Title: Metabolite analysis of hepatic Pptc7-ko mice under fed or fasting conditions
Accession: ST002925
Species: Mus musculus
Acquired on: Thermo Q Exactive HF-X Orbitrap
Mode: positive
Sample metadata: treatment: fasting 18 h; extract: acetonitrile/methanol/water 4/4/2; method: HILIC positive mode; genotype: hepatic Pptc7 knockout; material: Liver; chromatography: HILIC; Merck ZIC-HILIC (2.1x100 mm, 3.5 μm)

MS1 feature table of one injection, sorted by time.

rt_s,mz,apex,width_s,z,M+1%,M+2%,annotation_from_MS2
649,318.191,4.5e8,6,1,16,2,
649,146.092,1.1e8,5,1,5,-,4-guanidinobutanoic acid; C5H11N3O2 [M+H]+
650,163.071,4.6e6,4,1,9,-,
651,360.201,2.7e7,8,1,19,-,
652,405.009,2.8e7,4,1,10,3,Uridine 5'-diphosphate; C9H14N2O12P2 [M+H]+
652,104.071,2.1e7,4,1,5,-,
652,714.114,9.3e6,4,1,22,8,
652,584.088,8.7e6,4,1,18,6,
652,133.061,8.6e6,7,1,5,-,
652,589.043,4.9e6,4,1,18,-,Uridine diphosphate glucose; C15H24N2O17P2 [M+Na]+
652,422.035,4.6e6,5,1,9,-,
653,130.050,7.0e7,6,1,5,1,
653,84.045,4.3e7,5,1,4,-,
653,76.040,1.7e7,5,1,3,-,
653,102.055,1.6e7,5,1,5,-,
653,171.076,1.1e7,6,-,-,-,C7H11N2O3+
653,148.060,4.0e8,5,1,6,1,C5H9NO4 [M+H]+
653,316.175,1.3e8,10,1,17,-,CAR 8:2;O2; C15H25NO6 [M+H]+
654,106.050,1.4e7,5,1,4,-,C3H7NO3 [M+H]+
654,117.066,6.3e6,7,1,5,-,
655,198.123,6.8e6,4,1,8,-,
656,664.116,6.9e7,4,1,26,6,
656,134.045,5.8e6,5,1,5,-,
656,88.040,5.3e6,4,1,4,-,
656,302.159,4.5e6,4,1,17,-,CAR 7:2;O2; C14H23NO6 [M+H]+
657,123.055,1.3e7,9,1,7,-,
657,441.154,5.0e6,4,1,19,4,
659,348.070,4.1e8,4,1,11,2,
659,695.132,2.1e7,4,1,25,6,
660,426.047,1.6e7,5,1,15,4,
660,219.097,8.0e6,5,1,9,-,C8H15N2O5+
660,353.112,7.9e6,4,1,13,5,
660,370.052,6.8e6,6,1,12,-,adenosine 5'-monophosphate; C10H14N5O7P [M+Na]+
660,667.082,5.3e6,5,1,21,6,
660,247.093,4.8e6,7,-,-,-,
661,248.095,5.1e6,4,1,10,-,
661,175.071,9.4e7,6,1,7,1,
661,333.140,4.8e7,4,1,14,2,C12H21N4O7+
661,136.062,2.8e7,6,1,6,-,
661,170.092,6.3e6,9,1,7,-,
663,176.066,5.6e6,3,1,6,-,
664,302.159,5.8e6,5,1,17,-,CAR 7:2;O2; C14H23NO6 [M+H]+
665,70.066,6.8e6,3,1,7,-,
666,176.103,4.0e8,5,1,6,1,Citrulline; C6H13N3O3 [M+H]+
666,159.076,1.9e8,5,1,7,1,C6H11N2O3+
666,90.055,3.1e7,5,1,3,-,
666,113.071,2.2e7,3,1,5,-,C5H9N2O+
666,70.066,8.7e6,3,1,5,-,
666,200.103,4.4e6,6,1,10,-,
666,177.100,4.3e6,5,1,7,-,
667,162.076,6.3e8,6,1,7,1,
667,144.065,1.1e8,6,1,6,1,
667,116.071,3.3e7,6,1,5,-,
667,98.060,2.6e7,6,1,6,-,
667,198.085,2.6e7,4,1,7,-,Citrulline; C6H13N3O3 [M+Na]+
667,185.092,6.5e6,6,1,8,-,
668,334.185,4.4e8,6,1,16,2,
669,304.175,1.3e8,6,1,16,2,CAR 7:1;O2; C14H25NO6 [M+H]+
669,378.211,2.3e7,4,1,18,2,
669,348.201,5.4e6,4,1,18,-,
669,114.066,4.5e6,8,-,-,-,
670,325.043,2.2e7,3,1,10,2,
671,649.078,8.1e6,3,1,20,5,C18H27N4O18P2+
671,97.029,4.4e6,4,1,7,-,
671,118.086,3.5e8,4,1,6,-,
671,100.076,4.8e7,4,1,6,-,
671,87.045,1.3e7,4,1,5,-,
671,233.149,8.5e6,4,1,12,-,C10H21N2O4+
671,304.139,5.0e6,4,1,14,-,
672,332.170,5.5e6,5,1,18,-,
673,405.009,2.1e7,4,1,11,3,Uridine 5'-diphosphate; C9H14N2O12P2 [M+H]+
673,598.067,9.3e6,4,1,19,5,C15H26N3O18P2+
674,189.123,9.2e6,4,1,10,-,
675,428.036,8.9e7,4,1,11,2,
675,450.018,5.9e6,4,1,10,-,Adenosine 5'-diphosphate; C10H15N5O10P2 [M+Na]+
675,855.064,5.9e6,3,1,20,-,
676,162.112,1.4e9,8,1,8,1,C7H16NO3+
676,163.109,7.0e6,7,1,5,-,
678,349.054,4.6e6,4,1,11,-,
678,173.021,1.4e7,4,1,4,-,C3H10O6P+
678,288.143,5.3e6,9,1,13,-,
679,140.010,4.7e6,4,-,-,-,
679,162.246,4.0e6,6,1,8,-,
680,132.102,3.2e7,9,1,6,-,C6H14NO2+
680,248.112,2.7e7,4,1,10,-,Malonylcarnitine; C10H17NO6 [M+H]+
681,104.071,2.5e7,3,1,5,-,
681,332.170,2.2e7,4,1,15,-,
681,136.062,9.3e6,5,1,6,6,
681,86.060,6.8e6,3,1,4,-,
681,203.139,6.4e6,4,1,8,-,
681,87.044,5.9e6,4,1,4,-,
681,216.063,2.4e7,4,1,6,1,
681,170.092,1.7e7,4,1,7,-,3-methylhistidine; C7H11N3O2 [M+H]+
681,320.170,1.0e7,4,1,15,3,
683,334.185,4.2e7,7,1,16,2,
686,290.159,9.4e8,7,1,14,2,CAR 6:1;O2; C13H23NO6 [M+H]+
687,222.079,6.2e6,6,1,9,5,C8H16NO4S+
688,508.002,7.6e6,6,1,12,4,
688,181.028,4.6e6,17,1,7,-,
690,170.092,1.3e7,5,1,8,-,3-methylhistidine; C7H11N3O2 [M+H]+
690,447.067,7.4e6,4,1,13,3,
690,324.058,5.5e6,4,1,10,-,
690,306.154,4.9e6,4,1,13,2,
690,136.062,1.2e7,8,1,6,16,
691,156.077,2.4e7,8,1,7,-,
694,350.180,1.3e8,5,1,16,2,
695,276.144,3.4e8,5,1,13,1,
695,262.128,4.5e7,4,1,12,1,CAR 4:1;O2; C11H19NO6 [M+H]+
695,212.043,2.5e7,5,1,4,1,Phosphocreatine; C4H10N3O5P [M+H]+
695,324.058,1.4e7,4,1,9,2,
695,320.170,1.1e7,5,1,14,2,
696,118.086,1.6e7,5,1,6,-,
696,114.066,8.6e6,18,1,4,-,C4H8N3O+
696,245.113,8.0e6,3,1,12,-,C10H17N2O5+
696,132.077,5.1e6,17,1,5,-,
697,364.064,7.5e7,4,1,10,2,
697,152.056,1.0e7,4,1,6,-,
697,727.122,5.1e6,3,1,25,8,
697,386.046,6.6e6,5,1,11,2,
698,277.139,1.2e7,5,1,11,2,
698,144.102,6.1e7,6,1,8,-,C7H14NO2+
699,306.154,1.4e8,5,1,14,2,
699,336.164,4.6e6,6,-,-,-,
701,258.110,5.4e8,5,1,9,1,
701,280.091,1.7e7,4,1,9,1,C8H20NO6P [M+Na]+
701,304.175,5.0e6,6,1,14,-,
702,336.087,1.5e7,5,1,9,2,
706,261.144,2.5e8,5,1,12,1,
707,464.081,4.3e6,4,1,18,3,2-[[9-[(2S;3S;4R;5R)-3;4-dihydroxy-5-(phosphonooxymethyl)oxolan-2-yl]purin-6-yl]amino]butanedioic acid; C14H18N5O11P [M+H]+
709,489.114,1.4e7,4,1,17,4,Citicoline; C14H27N4O11P2 [M]+
709,170.092,6.0e6,6,1,8,-,
709,156.077,1.4e7,6,1,6,1,C6H10N3O2+
709,669.078,8.5e6,5,1,26,49,
710,613.158,6.3e7,5,1,25,11,
711,744.082,6.0e6,4,1,26,6,
711,651.114,6.1e6,5,1,29,19,
715,311.101,6.8e6,5,1,10,4,
716,291.129,4.5e6,4,1,11,2,
717,174.896,6.2e6,14,-,-,-,
719,701.409,5.2e6,11,1,48,15,
719,296.065,4.6e6,8,1,9,6,
719,212.851,5.4e6,12,-,-,-,
720,176.875,1.7e7,10,1,1,-,
720,94.930,9.6e6,12,-,-,-,
721,234.917,9.4e7,8,1,4,22,
721,332.893,5.8e7,7,1,6,29,
721,430.871,1.0e7,7,1,11,37,
721,528.848,9.4e6,6,1,11,46,
721,626.824,5.5e6,6,1,13,45,
722,136.940,1.8e8,10,1,2,16,
722,79.990,2.2e7,15,-,-,-,
724,512.874,5.3e6,7,1,11,37,
725,316.920,3.2e7,6,1,6,19,
725,414.897,8.8e6,7,1,8,26,
725,214.084,5.0e6,4,1,8,8,C8H17KNO3+
725,496.900,4.4e6,4,1,12,30,
726,218.943,3.7e7,8,1,5,15,
726,398.923,6.2e6,5,1,9,22,
727,300.946,2.3e7,6,1,6,14,
727,160.901,7.2e6,7,1,1,13,
729,120.966,1.8e7,10,1,3,8,
729,202.969,3.1e7,9,1,5,-,
729,382.949,6.1e6,8,1,9,16,
730,284.972,3.6e7,8,1,7,7,
731,448.978,7.2e6,7,1,11,7,
731,144.927,6.6e6,11,-,-,-,
732,366.975,1.1e7,8,1,9,7,
732,530.981,4.2e6,6,1,13,8,
732,104.993,7.0e7,8,1,2,-,
732,186.995,6.3e7,7,1,5,1,
732,268.998,6.3e7,6,1,7,1,
732,146.019,3.1e7,8,1,4,-,
733,351.001,1.6e7,6,1,9,2,
733,433.004,1.1e7,6,1,11,2,
733,105.043,9.3e6,12,1,5,-,
733,128.953,8.7e6,8,1,1,-,
733,515.007,5.9e6,6,1,15,3,
733,226.987,4.5e6,7,1,5,2,
734,146.117,7.7e6,15,1,8,-,C7H16NO2+
749,84.912,7.2e6,12,-,-,-,
750,255.100,4.9e6,5,1,8,4,C8H19N2O5S+
754,160.133,8.9e8,11,1,9,-,C8H18NO2+
760,314.074,4.1e6,4,1,10,-,
775,142.026,3.1e7,4,1,2,1,
775,164.008,4.8e6,4,1,2,1,C2H8NO4P [M+Na]+
817,156.077,1.4e7,102,1,7,1,C6H9N3O2 [M+H]+
858,184.073,4.1e7,7,1,5,1,C5H15NO4P+
858,206.055,8.6e6,7,1,5,1,
877,399.144,1.1e7,18,1,16,4,S-adenosyl-L-methionine; C15H22N6O5S [M+H]+
948,203.150,1.4e7,13,1,9,-,C8H18N4O2 [M+H]+
971,203.150,2.8e7,12,1,9,-,C8H19N4O2+
975,189.134,4.8e6,13,1,8,-,Targinine; C7H16N4O2 [M+H]+
1027,191.139,1.1e7,9,1,8,1,
1038,147.113,5.2e7,8,1,7,-,
1038,130.086,1.7e7,8,1,6,-,C6H12NO2+
1038,84.081,8.6e6,9,1,5,-,
1039,133.097,3.8e7,11,1,0,-,
1039,116.071,2.6e7,11,1,6,1,C5H9NO2 [M+H]+
1039,115.087,6.3e6,11,1,6,-,C5H11N2O+
1085,161.128,2.3e7,12,1,8,-,N-Methyllysine; C7H16N2O2 [M+H]+
